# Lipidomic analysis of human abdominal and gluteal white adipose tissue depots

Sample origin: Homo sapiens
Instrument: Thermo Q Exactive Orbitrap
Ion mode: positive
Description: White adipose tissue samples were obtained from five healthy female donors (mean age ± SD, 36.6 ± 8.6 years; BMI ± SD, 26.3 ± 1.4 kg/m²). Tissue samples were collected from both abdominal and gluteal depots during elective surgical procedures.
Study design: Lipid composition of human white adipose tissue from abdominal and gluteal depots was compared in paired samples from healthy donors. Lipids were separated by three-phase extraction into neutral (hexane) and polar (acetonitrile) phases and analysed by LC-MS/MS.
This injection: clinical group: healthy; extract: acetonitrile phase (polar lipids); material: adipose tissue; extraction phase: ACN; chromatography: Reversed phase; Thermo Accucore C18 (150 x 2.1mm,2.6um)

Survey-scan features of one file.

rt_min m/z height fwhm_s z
9.82 740.0455 2.1e6 11 1
9.82 820.5247 2.0e6 16 1
9.82 741.5293 1.9e6 13 -
9.82 770.5100 1.9e6 16 1
9.82 765.0542 1.8e6 11 1
9.82 779.5434 1.6e6 13 2
9.82 726.0586 1.2e6 11 -
9.82 729.5681 1.0e6 21 -
9.82 737.6399 9.1e5 13 -
9.82 805.0521 7.7e5 13 -
9.86 722.5123 4.4e6 11 1
9.86 744.4946 9.5e5 13 1
9.86 906.6058 6.9e5 11 1
9.91 385.3466 8.2e5 11 1
9.95 816.5920 1.4e6 13 1
9.95 536.5040 1.1e6 13 1
9.95 751.5723 1.0e6 13 1
9.95 558.4865 9.1e5 8 -
9.95 806.0609 6.9e5 19 1
10.00 784.5839 1.4e8 19 1
10.00 806.5660 1.9e7 19 1
10.00 729.5917 5.5e6 16 1
10.00 790.5748 5.3e6 13 1
10.00 874.5543 2.3e6 19 1
10.00 728.5621 1.6e6 21 -
10.00 754.5719 9.3e5 29 1
10.00 768.0455 7.4e5 27 -
10.04 758.5704 5.9e8 16 1
10.04 781.0522 6.7e6 13 1
10.04 796.5241 5.3e6 13 1
10.04 766.5370 5.1e6 13 1
10.04 793.5576 3.5e6 11 2
10.04 769.5593 2.5e6 13 2
10.04 916.5273 9.8e5 16 1
10.04 838.5580 9.4e5 19 1
10.04 753.0547 8.7e5 27 -
10.04 710.5137 7.8e5 13 -
10.04 784.6600 7.2e5 38 1
10.09 780.5508 8.1e7 16 1
10.09 848.5384 8.8e6 16 1
10.09 814.5581 8.0e6 13 1
10.09 758.4997 4.6e6 16 1
10.09 865.5288 2.2e6 16 1
10.09 690.5077 1.5e6 13 1
10.09 836.5414 1.2e6 13 1
10.09 838.5087 1.1e6 16 -
10.13 740.5238 1.0e7 13 1
10.13 762.5035 1.1e6 11 1
10.13 698.5110 7.5e5 13 1
10.17 717.5911 2.2e6 16 1
10.26 730.5752 6.5e5 14 1
10.31 810.6001 1.2e7 27 1
10.31 832.5829 1.7e6 22 1
10.31 774.5441 1.5e6 14 1
10.35 716.5238 6.7e6 16 1
10.35 748.5287 4.8e6 13 1
10.35 738.5056 9.0e5 13 1
10.40 753.6144 1.7e8 16 1
10.40 792.5897 3.3e7 19 1
10.40 775.5948 2.3e7 16 1
10.40 814.5716 5.3e6 19 -
10.40 843.5826 2.8e6 14 1
10.40 818.6044 1.7e6 32 1
10.40 509.5045 8.3e5 13 1
10.40 782.0776 7.7e5 8 1
10.40 791.0801 7.5e5 11 1
10.44 766.5743 1.1e8 16 1
10.44 788.5559 1.7e7 16 1
10.44 752.6085 9.9e6 16 -
10.44 705.5911 8.9e6 16 1
10.44 727.5726 1.6e6 16 1
10.44 712.5261 1.4e6 16 1
10.44 856.5435 1.1e6 16 1
10.44 753.6707 7.4e5 16 -
10.44 804.5278 7.3e5 11 1
10.44 429.3732 7.2e5 13 1
10.49 716.5593 2.2e7 16 1
10.49 746.5707 1.8e7 16 1
10.49 772.5845 1.2e7 16 1
10.49 690.5438 8.8e6 16 1
10.49 738.5417 3.6e6 16 1
10.49 840.5747 2.0e6 13 1
10.49 794.5671 1.4e6 35 -
10.53 720.5544 1.0e7 16 1
10.53 742.5408 5.7e6 35 1
10.53 796.5833 3.0e6 13 1
10.53 768.5530 2.5e6 21 1
10.53 490.4260 1.9e6 13 1
10.53 425.4105 1.7e6 13 1
10.58 794.6048 3.0e7 16 1
10.58 816.5872 4.8e6 16 1
10.58 717.5917 4.0e6 16 1
10.58 766.5414 3.2e6 11 1
10.58 798.5989 1.5e6 43 1
10.58 780.6321 6.8e5 16 1
10.67 774.2529 1.2e6 11 1
10.67 820.6206 1.2e6 19 1
10.71 742.5756 1.6e8 16 1
10.71 768.5899 6.4e7 16 1
10.71 750.5438 3.2e7 16 1
10.71 764.5562 2.7e7 13 1
10.71 772.5268 3.5e6 13 1
10.71 692.5594 2.3e6 16 1
10.71 832.5445 1.3e6 13 1
10.71 794.5095 1.1e6 16 1
10.71 711.5676 9.4e5 13 1
10.76 724.5288 6.8e7 13 1
10.76 746.5105 7.5e6 13 1
10.76 718.5743 5.3e6 21 1
10.76 572.4890 2.5e6 13 1
10.76 768.4949 2.1e6 13 1
10.76 776.5589 1.6e6 13 1
10.76 727.5381 1.5e6 11 -
10.76 577.4444 1.4e6 21 1
10.76 663.3962 1.0e6 13 -
10.80 663.4550 1.5e8 13 1
10.80 680.4813 9.8e7 13 1
10.80 708.5126 4.2e7 16 1
10.80 685.4364 3.6e7 16 1
10.80 790.5615 2.4e7 16 1
10.80 701.4105 1.0e7 16 1
10.80 694.4968 4.6e6 16 1
10.80 723.5114 4.5e6 13 -
10.80 780.5904 4.0e6 19 1
10.80 812.5420 3.7e6 16 1
10.80 674.5129 2.4e6 13 1
10.80 726.4639 1.7e6 16 1
10.80 834.5236 1.1e6 13 1
10.80 736.5447 8.5e5 13 1
10.80 731.4935 6.8e5 11 1
10.80 802.5732 6.7e5 19 1
10.80 722.5282 6.5e5 13 -
10.84 610.1852 5.6e6 16 1
10.84 834.6012 2.8e6 16 1
10.89 770.6052 3.3e7 19 1
10.98 726.5438 9.9e6 13 1
10.98 748.5251 1.6e6 13 1
10.98 613.4810 8.1e5 13 -
10.98 770.5116 6.9e5 8 1
10.98 608.5256 6.6e5 13 -
11.02 744.5906 3.9e7 16 1
11.07 700.5286 2.6e7 13 1
11.07 722.5104 3.9e6 13 -
11.07 778.5714 9.6e5 16 -
11.11 756.5915 5.4e6 19 1
11.11 824.5583 1.0e6 11 -
11.11 786.5246 6.8e5 13 -
11.16 738.5444 3.9e6 16 1
11.16 760.5302 3.2e6 16 1
11.16 795.5733 2.3e6 18 2
11.16 867.5454 1.6e6 18 1
11.16 730.5750 1.5e6 18 1
11.16 792.5540 1.3e6 11 1
11.16 760.4938 1.1e6 16 1
11.20 760.5865 4.4e8 16 1
11.20 782.5673 6.4e7 18 1
11.20 850.5546 7.5e6 18 1
11.20 783.0689 4.9e6 13 1
11.20 796.6203 4.8e6 18 1
11.20 798.5407 3.7e6 16 1
11.20 771.5750 2.0e6 11 2
11.20 918.5417 1.0e6 18 1
11.20 840.5261 9.0e5 18 1
11.20 797.0824 6.9e5 18 -
11.24 810.6008 7.7e7 16 1
11.24 832.5829 1.1e7 18 1
11.24 836.6162 2.8e6 29 1
11.24 807.5750 1.9e6 16 2
11.24 704.5567 1.5e6 16 1
11.24 900.5713 1.3e6 13 1
11.24 760.6442 1.2e6 21 -
11.24 770.0611 1.1e6 16 1
11.24 848.5579 8.2e5 13 1
11.29 734.5710 6.7e7 16 1
11.29 756.5531 9.3e6 16 1
11.29 537.3956 8.3e6 13 1
11.29 532.4404 5.9e6 16 1
11.29 752.5601 3.6e6 13 1
11.29 515.4137 2.1e6 16 -
11.29 560.4716 1.4e6 16 1
11.29 553.3699 1.4e6 16 1
11.29 824.5366 1.2e6 10 1
11.33 726.5446 9.8e6 16 1
11.33 538.5201 1.7e6 13 1
11.33 748.5264 1.4e6 16 1
11.33 520.5095 7.2e5 13 1
11.37 731.6077 1.5e7 19 1
11.37 753.5891 1.7e6 16 1
11.37 560.5022 1.6e6 13 1
11.42 744.5552 6.4e6 16 1
11.42 766.5363 1.0e6 13 1
11.46 757.6236 6.1e6 16 1
11.46 714.5452 1.6e6 13 1
11.46 782.6037 1.1e6 19 1
11.46 809.6505 6.7e5 29 -
11.51 786.6020 2.7e8 16 1
11.51 808.5825 5.0e7 13 1
11.51 718.5396 1.1e7 13 1
11.51 876.5703 5.4e6 16 1
11.51 824.5579 2.8e6 13 1
11.51 809.0836 2.8e6 13 1
11.51 738.5442 2.7e6 13 1
11.51 740.5214 1.6e6 13 1
11.51 796.5802 1.6e6 19 1
11.51 893.5622 1.1e6 16 1
11.51 779.6066 1.0e6 16 1
11.51 798.0905 9.8e5 13 -
11.55 768.5556 3.3e7 13 1
11.55 790.5348 4.1e6 13 1
11.55 812.5173 1.4e6 13 1
11.60 748.5865 4.5e6 21 1
11.60 786.6627 7.6e5 29 -
11.73 752.5606 4.1e6 16 1
11.73 774.5454 7.2e5 16 1
11.78 848.2731 8.1e5 13 1
11.82 744.5566 1.8e7 13 1
11.82 770.6070 1.2e7 21 1
11.82 766.5372 2.8e6 13 1
11.82 834.5987 2.6e6 16 1
11.82 776.5598 1.7e6 13 1
11.82 788.5191 9.9e5 13 1
11.86 812.6171 2.0e7 19 1
11.86 766.5737 5.3e6 21 1
11.91 744.5914 4.1e7 19 1
11.91 684.2047 1.0e7 13 1
11.91 537.5368 9.4e6 13 1
11.91 794.6064 7.2e6 21 1
11.91 559.5186 5.0e6 13 1
11.91 582.5945 1.7e6 13 1
11.91 816.5913 6.7e5 16 1
11.95 774.6019 5.1e6 40 1
12.04 718.5763 1.2e7 21 1
12.08 772.6212 7.9e6 24 1
12.08 740.5589 1.5e6 24 1
12.13 728.5606 5.2e6 16 1
12.13 770.5709 2.9e6 13 1
12.17 615.4974 1.4e6 13 -
12.22 752.5602 2.2e7 13 1
12.22 702.5448 1.4e7 13 1
12.22 746.6062 1.4e7 24 1
12.22 774.5423 3.9e6 13 1
12.22 724.5267 2.5e6 13 1
12.22 679.4325 2.4e6 11 1
12.22 589.4815 2.2e6 11 1
12.22 796.5240 1.5e6 13 1
12.22 838.6331 1.3e6 16 1
12.22 745.6241 1.2e6 16 -
12.22 724.4909 6.7e5 11 1
12.26 453.4424 3.0e6 13 1
12.26 796.6218 2.8e6 32 1
12.26 778.5755 1.7e6 13 1
12.26 800.6168 1.4e6 19 1
12.26 563.4658 8.0e5 11 1
12.31 758.6069 1.4e6 21 1
12.31 436.3433 1.1e6 369 -
12.35 720.5913 3.7e6 21 1
12.35 641.5128 1.2e6 13 1
12.39 636.5576 1.2e6 13 1
12.44 610.5420 1.2e6 13 1
12.48 624.2377 7.6e6 14 1
12.48 814.6325 1.8e6 51 1
12.48 796.5859 8.0e5 11 1
12.53 728.5607 7.7e6 16 1
12.53 750.5426 1.5e6 16 1
12.57 811.6692 8.2e6 22 1
12.62 833.6516 9.5e5 22 1
12.62 716.5605 7.6e5 19 1
12.67 968.7113 6.8e5 16 1
12.71 788.6175 7.6e7 19 1
12.71 810.5989 8.5e6 19 1
12.71 942.6957 1.6e6 14 1
12.71 878.5868 1.1e6 19 1
12.80 762.6016 4.8e6 24 1
12.85 754.5760 2.2e6 16 1
12.89 785.5879 9.1e5 16 -
12.94 759.6390 1.5e7 19 1
12.94 781.6212 2.0e6 13 1
12.98 785.6544 1.6e7 22 1
12.98 746.5715 1.2e7 13 1
12.98 807.6359 2.1e6 19 1
12.98 768.5526 2.1e6 13 1
12.98 790.5342 8.4e5 13 1
13.12 553.4604 9.9e5 13 1
13.16 758.2236 7.7e6 13 1
13.16 548.5051 5.3e6 13 1
13.16 569.4343 3.2e6 13 1
13.16 576.5363 8.9e5 13 1
13.21 383.2049 4.5e6 537 -
13.21 780.5915 9.9e5 13 1
13.48 772.6232 2.2e6 24 1
13.52 565.5685 1.2e7 14 1
13.52 587.5502 7.8e6 14 1
13.52 610.6263 1.8e6 14 1
13.57 638.5737 7.7e5 14 1
13.57 643.5291 7.6e5 14 1
13.66 617.5132 1.3e6 11 1
13.66 612.5580 8.3e5 13 1
13.70 773.6557 4.2e6 19 1
13.70 730.5764 3.5e6 16 1
13.70 752.5587 7.9e5 16 1
13.75 698.2571 9.8e6 13 1
13.75 799.6709 5.0e6 24 1
13.97 813.6864 1.6e7 21 1
13.97 481.4742 6.9e6 13 1
13.97 835.6684 1.6e6 21 1
14.29 832.2421 3.4e6 14 1
14.29 827.7017 1.0e6 19 1
14.38 647.4602 2.0e7 14 1
14.38 809.6521 4.6e6 16 1
14.43 787.6705 3.6e7 19 1
14.92 772.2760 6.0e6 14 1
15.10 593.5997 3.2e6 16 1
15.10 615.5816 2.1e6 16 1
15.14 801.6865 7.9e6 24 1
15.14 823.6685 8.7e5 21 1
15.32 906.2620 1.0e6 13 1
15.69 509.5058 1.2e6 14 1
15.82 815.7022 9.8e6 24 1
15.82 837.6840 1.1e6 24 1
15.95 846.2945 3.8e6 13 1
16.13 829.7181 6.6e5 40 1
16.22 980.2809 6.6e5 13 1
16.89 920.3136 2.6e6 13 1
17.20 721.5795 1.1e6 16 1
17.20 699.5976 9.2e5 16 1
17.69 994.3332 1.7e6 14 1
18.45 1068.3518 9.1e5 13 1
18.54 792.7095 8.6e5 32 1
18.54 797.6649 7.5e5 30 1
18.59 844.7410 1.3e6 32 1
18.59 849.6962 1.0e6 32 1
18.63 818.7252 1.4e6 24 1
18.63 823.6806 1.2e6 27 1
18.77 870.7570 9.9e5 35 1
18.77 875.7121 8.4e5 21 1
18.95 896.7713 8.2e5 21 1
18.95 901.7277 6.8e5 21 1
19.61 872.7719 5.4e6 30 1
19.61 877.7272 4.0e6 30 1
19.61 893.7010 7.7e5 30 1
19.66 820.7407 3.9e6 24 1
19.66 825.6960 2.9e6 24 1
19.70 705.5839 1.4e6 16 1
19.70 700.6288 8.8e5 16 1
19.75 846.7564 6.1e6 24 1
19.75 851.7116 4.4e6 24 1
19.75 898.7876 4.4e6 16 1
19.75 903.7428 3.0e6 16 1
19.75 794.7249 1.9e6 22 1
19.75 799.6801 1.3e6 22 1
19.75 867.6850 7.2e5 27 1
19.93 768.7091 6.8e5 16 1
20.68 900.8024 1.3e7 16 1
20.68 905.7575 8.3e6 16 1
20.68 921.7315 1.5e6 16 1
20.68 928.8328 7.0e5 13 1
20.73 848.7714 1.3e7 16 1
20.73 853.7265 8.7e6 16 1
20.73 869.7002 1.4e6 16 1
20.82 874.7869 2.0e7 14 1
20.82 879.7420 1.3e7 16 1
20.82 895.7157 2.2e6 16 1
20.86 822.7558 5.6e6 16 1
20.86 827.7111 3.8e6 14 1
20.96 735.5403 9.3e5 16 1
21.09 796.7409 1.2e6 16 1
21.09 801.6962 8.9e5 16 1
21.23 862.7882 8.6e5 16 1
21.23 867.7441 7.5e5 13 1
21.58 902.8189 1.1e7 13 1
21.58 907.7740 8.2e6 13 1
21.58 923.7476 1.3e6 13 1
21.76 876.8029 1.9e7 16 1
21.76 881.7580 1.3e7 16 1
21.76 897.7315 2.1e6 16 1
21.94 850.7879 4.5e6 13 1
21.94 855.7432 3.1e6 13 1
22.21 824.7722 1.0e6 16 1
22.21 829.7277 7.4e5 16 1
22.78 904.8352 1.3e6 13 1
22.78 909.7908 1.1e6 16 1
23.00 878.8191 8.1e5 16 1
23.00 883.7748 6.6e5 16 1
27.00 392.2886 1.6e6 796 -
27.26 548.5053 6.5e5 440 -
27.79 418.2446 1.1e6 1029 -
27.84 446.2761 1.1e6 1158 -
27.92 313.1441 1.0e6 889 -
27.97 279.1598 1.3e6 820 -
28.01 329.0058 1.2e6 790 -
28.01 419.3166 7.1e5 613 1
28.15 369.1259 6.7e5 830 -
28.23 327.0787 1.2e6 814 -
30.04 327.0088 1.3e6 785 -
31.24 395.3646 7.3e5 1002 -
31.33 414.2707 2.1e6 713 -
32.34 441.2987 6.9e5 707 -
32.43 413.2673 7.7e6 1032 -
32.43 335.1260 1.5e6 713 1
32.47 352.8983 1.1e6 669 -
